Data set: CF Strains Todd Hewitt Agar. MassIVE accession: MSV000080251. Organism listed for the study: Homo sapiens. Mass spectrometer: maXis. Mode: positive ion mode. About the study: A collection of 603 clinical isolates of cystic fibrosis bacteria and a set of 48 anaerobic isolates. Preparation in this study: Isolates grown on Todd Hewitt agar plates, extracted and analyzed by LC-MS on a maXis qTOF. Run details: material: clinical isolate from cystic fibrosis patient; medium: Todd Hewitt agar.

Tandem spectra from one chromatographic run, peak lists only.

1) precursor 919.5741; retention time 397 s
1) 129.1260	11
2) 313.2727	100
3) 314.2759	32
4) 325.2764	31
5) 405.2301	17
6) 448.2811	26
7) 454.2906	49
8) 455.2960	24
9) 466.2908	92
10) 467.2970	19

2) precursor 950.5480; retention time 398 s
1) 325.2697	11
2) 448.2813	10
3) 452.1631	4
4) 466.2940	24
5) 467.2887	14
6) 468.3009	6
7) 485.7662	4
8) 487.7266	4
9) 488.2727	100
10) 489.2739	15

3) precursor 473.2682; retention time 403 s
1) 120.9682	8
2) 120.9930	8
3) 231.2652	8
4) 313.2743	22
5) 386.0900	8
6) 395.8061	9
7) 415.2226	18
8) 433.2310	100
9) 433.4600	8
10) 434.2373	11

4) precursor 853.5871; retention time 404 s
1) 259.0746	9
2) 274.9749	13
3) 299.0448	10
4) 359.1036	9
5) 437.1908	9
6) 502.2872	8
7) 551.6495	10
8) 724.0089	10
9) 807.9951	13
10) 853.5831	100

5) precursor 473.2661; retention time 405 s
1) 308.0600	11
2) 313.2778	30
3) 323.2529	11
4) 353.2622	20
5) 382.9910	12
6) 415.2245	34
7) 433.2358	100
8) 434.3026	12
9) 452.2231	11
10) 473.2593	12

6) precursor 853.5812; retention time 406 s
1) 118.0935	19
2) 164.9292	10
3) 177.1306	10
4) 339.2891	15
5) 423.3442	9
6) 463.2294	10
7) 482.2330	10
8) 489.6960	11
9) 525.2714	17
10) 853.5851	100

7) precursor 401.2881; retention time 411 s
1) 131.0050	10
2) 157.0601	8
3) 210.9669	7
4) 212.1421	7
5) 237.9511	8
6) 296.2948	18
7) 299.1717	7
8) 322.3062	6
9) 353.2320	7
10) 401.2880	100

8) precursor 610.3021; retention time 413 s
1) 120.0776	17
2) 192.9599	14
3) 212.9971	16
4) 308.1155	16
5) 319.0916	17
6) 350.9641	14
7) 428.0486	18
8) 457.1997	18
9) 475.2109	100
10) 507.3069	16

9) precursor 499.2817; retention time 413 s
1) 172.1446	8
2) 290.1023	7
3) 325.2697	10
4) 339.2880	21
5) 340.3002	9
6) 391.0467	8
7) 441.2398	11
8) 459.2487	100
9) 460.2516	13
10) 461.2121	8

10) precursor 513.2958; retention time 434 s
1) 120.9660	7
2) 195.0053	5
3) 327.0631	5
4) 353.2320	5
5) 353.3049	5
6) 455.2539	10
7) 473.2623	100
8) 473.3785	4
9) 474.2689	15
10) 489.2351	4

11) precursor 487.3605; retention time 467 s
1) 142.9333	8
2) 157.0851	8
3) 181.0920	9
4) 200.8624	11
5) 228.9701	8
6) 283.2631	8
7) 298.1653	9
8) 356.9519	9
9) 445.0608	9
10) 487.3607	100

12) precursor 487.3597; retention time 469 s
1) 120.9798	11
2) 175.0371	9
3) 182.9049	12
4) 215.0737	14
5) 232.9427	10
6) 251.3071	12
7) 270.0611	9
8) 276.0956	10
9) 313.9705	10
10) 487.3577	100

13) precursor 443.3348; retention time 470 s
1) 99.0847	15
2) 102.0912	11
3) 213.1481	11
4) 276.8459	12
5) 283.2583	13
6) 284.2668	11
7) 340.3183	31
8) 341.3268	16
9) 440.4034	13
10) 443.3355	100

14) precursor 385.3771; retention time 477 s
1) 115.0396	16
2) 141.0077	10
3) 148.9247	11
4) 152.9642	17
5) 165.1082	12
6) 317.0710	15
7) 324.3250	100
8) 325.3263	14
9) 341.1905	11
10) 365.0006	12

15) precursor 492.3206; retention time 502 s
1) 119.0590	18
2) 175.0362	19
3) 183.1174	14
4) 307.1054	20
5) 308.1122	23
6) 363.1728	100
7) 364.1790	14
8) 365.1751	15
9) 419.2328	64
10) 475.3057	19

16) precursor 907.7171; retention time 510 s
1) 162.0759	17
2) 353.2679	11
3) 454.4323	9
4) 464.3297	8
5) 465.3544	100
6) 466.3546	50
7) 577.5222	23
8) 578.5233	12
9) 711.9384	10
10) 863.0771	9

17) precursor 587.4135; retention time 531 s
1) 203.1369	13
2) 219.1730	20
3) 278.2139	15
4) 338.9544	14
5) 358.9229	17
6) 435.9200	14
7) 479.8836	13
8) 551.2997	12
9) 557.8066	14
10) 587.4127	100

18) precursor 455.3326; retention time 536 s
1) 111.0448	8
2) 137.0091	9
3) 147.0936	9
4) 149.0555	9
5) 162.9108	9
6) 253.1602	8
7) 345.1487	9
8) 359.2915	9
9) 453.3181	10
10) 455.3328	100

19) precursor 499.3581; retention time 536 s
1) 117.0954	13
2) 209.1128	12
3) 219.1626	12
4) 268.8111	12
5) 281.1490	13
6) 335.2246	12
7) 399.2341	12
8) 457.2731	13
9) 496.8392	12
10) 499.3619	100

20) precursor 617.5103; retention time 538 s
1) 123.1143	12
2) 310.1739	12
3) 337.3050	14
4) 385.0509	12
5) 417.2591	15
6) 469.1821	12
7) 549.3257	12
8) 615.5782	34
9) 615.6469	12
10) 617.5084	100

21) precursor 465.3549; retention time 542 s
1) 149.0944	4
2) 149.1284	4
3) 173.0979	4
4) 182.8941	4
5) 194.1159	5
6) 353.2305	17
7) 353.2732	4
8) 431.2462	4
9) 463.4520	5
10) 465.3542	100

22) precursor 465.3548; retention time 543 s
1) 95.0851	5
2) 102.0931	7
3) 232.1270	6
4) 268.1466	6
5) 296.7147	7
6) 310.9342	7
7) 353.2307	13
8) 368.3573	9
9) 387.2778	6
10) 465.3546	100

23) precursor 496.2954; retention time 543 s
1) 121.0147	9
2) 140.0677	11
3) 179.1761	12
4) 212.1043	11
5) 273.0714	11
6) 304.9412	11
7) 461.3954	13
8) 479.2557	11
9) 494.4881	11
10) 496.2945	100

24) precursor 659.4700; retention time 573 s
1) 110.1022	13
2) 221.1480	14
3) 313.2701	13
4) 439.2035	19
5) 468.8042	12
6) 495.2621	70
7) 521.4532	18
8) 551.3339	32
9) 607.3886	36
10) 659.4705	100

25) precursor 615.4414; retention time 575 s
1) 87.0456	11
2) 117.0912	9
3) 146.9347	9
4) 242.3040	8
5) 306.2761	9
6) 573.3666	11
7) 611.8917	25
8) 613.3517	8
9) 613.6077	8
10) 615.4464	100

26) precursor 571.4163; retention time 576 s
1) 82.9496	8
2) 150.0669	8
3) 205.1305	9
4) 209.0985	7
5) 219.1720	7
6) 251.9093	8
7) 262.1906	8
8) 487.4111	9
9) 569.5567	8
10) 571.4171	100

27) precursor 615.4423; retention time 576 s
1) 90.9745	14
2) 117.9575	17
3) 197.1214	14
4) 350.9193	14
5) 415.3127	13
6) 452.9671	13
7) 487.4023	16
8) 560.3770	16
9) 613.3414	13
10) 615.4380	100

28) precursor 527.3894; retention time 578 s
1) 103.9190	7
2) 105.0651	6
3) 197.0682	6
4) 243.1119	8
5) 248.2655	7
6) 507.3601	8
7) 511.5194	7
8) 524.8185	7
9) 525.2694	8
10) 527.3911	100

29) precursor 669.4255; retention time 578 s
1) 57.0641	11
2) 87.0411	16
3) 117.0885	10
4) 191.9063	11
5) 227.1299	15
6) 258.1566	10
7) 316.2214	10
8) 417.2551	13
9) 483.3682	12
10) 669.4296	100

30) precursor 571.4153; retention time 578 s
1) 103.9352	13
2) 149.0602	14
3) 232.1300	14
4) 284.2917	13
5) 287.1503	13
6) 333.1920	14
7) 412.0454	12
8) 542.7111	15
9) 569.4908	11
10) 571.4163	100
